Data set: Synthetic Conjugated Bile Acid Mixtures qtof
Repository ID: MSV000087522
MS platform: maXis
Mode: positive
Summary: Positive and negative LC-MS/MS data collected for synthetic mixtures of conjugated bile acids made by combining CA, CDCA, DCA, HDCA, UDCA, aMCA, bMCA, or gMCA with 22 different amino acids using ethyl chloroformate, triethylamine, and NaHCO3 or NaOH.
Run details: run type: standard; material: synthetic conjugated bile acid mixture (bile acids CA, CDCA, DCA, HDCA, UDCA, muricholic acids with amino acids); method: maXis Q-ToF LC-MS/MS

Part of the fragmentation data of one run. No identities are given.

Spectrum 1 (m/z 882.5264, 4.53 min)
**s 50-100%** 570.3434 552.3327 198.0789
**m 10-50%** 589.3564 588.3544 571.3480 553.3366 534.3228
**w 0-10%** 572.3495 554.3394 535.3237 337.2551 199.0811 152.0716

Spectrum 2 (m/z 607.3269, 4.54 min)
**s 50-100%** 552.3319 198.0783
**m 10-50%** 605.3619 604.3603 553.3361 534.3239 413.2759 337.2568 220.0640 214.0848 199.0827 181.0534 168.0786 152.0718

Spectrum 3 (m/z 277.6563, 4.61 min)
**s 50-100%** 241.1395 182.0340 164.0234 95.0832
**m 10-50%** 260.1484 255.1451 253.1973 223.1263 215.1241 206.1193 206.0363 146.0158 128.0015 105.0693

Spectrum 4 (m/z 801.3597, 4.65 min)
**s 50-100%** 801.3596
**m 10-50%** 560.3146
**w 0-10%** 797.4720 755.3107 561.3197 524.3021 521.3245 503.3188 502.3121 456.2696 411.0806 366.0626 323.1511 185.1416

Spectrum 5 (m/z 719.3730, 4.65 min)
**s 50-100%** 719.3710 547.3836
**m 10-50%** 548.3882 503.3210 502.3128 501.2997 500.2978 467.5231 426.3006 337.2490 242.0647 219.1085 175.1213
**w 0-10%** 244.0766

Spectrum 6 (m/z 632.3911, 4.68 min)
**s 50-100%** 242.1162
**m 10-50%** 588.3813 547.3881 243.1193 196.0767 182.0937
**w 0-10%** 632.3918 630.4142 597.3101 587.3752 483.3186 210.0889 136.0537 111.0551

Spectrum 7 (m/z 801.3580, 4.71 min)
**s 50-100%** 801.3582
**w 0-10%** 799.3533 798.4644 783.3533 683.3408 536.3222 514.3250 506.3192 505.3117 502.3101 500.2955 411.0904 337.2643 182.0813

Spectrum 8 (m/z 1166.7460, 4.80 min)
**s 50-100%** 595.3956 559.3745
**m 10-50%** 618.3777 617.3772 596.3993 578.3876 577.3860 560.3790 541.3658 514.3367 513.3336 495.3229
**w 0-10%** 597.4017 531.3444

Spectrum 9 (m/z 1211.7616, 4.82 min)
**s 50-100%** 618.3782 617.3779
**m 10-50%** 619.3805
**w 0-10%** 620.3802 595.3932

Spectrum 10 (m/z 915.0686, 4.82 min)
**s 50-100%** 617.3773
**m 10-50%** 633.3439 618.3812
**w 0-10%** 639.3629 634.3446 619.3817 596.3970 595.3929 560.3809 559.3733 514.3340 513.3336 495.3239 159.0787

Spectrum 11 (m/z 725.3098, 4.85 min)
**s 50-100%** 725.3101
**m 10-50%** 335.0373
**w 0-10%** 707.2933 607.2850 535.2907 534.2859 501.2992 500.2980 431.2773 414.2714 413.2680 336.0396 313.0525 248.0039

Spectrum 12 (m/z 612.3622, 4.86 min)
**s 50-100%** 612.3600 159.0773
**m 10-50%** 176.1042
**w 0-10%** 594.3536 355.2671 337.2523 228.0991 227.1029 221.0925 182.0970 160.0801 114.0559 113.0704 104.0511
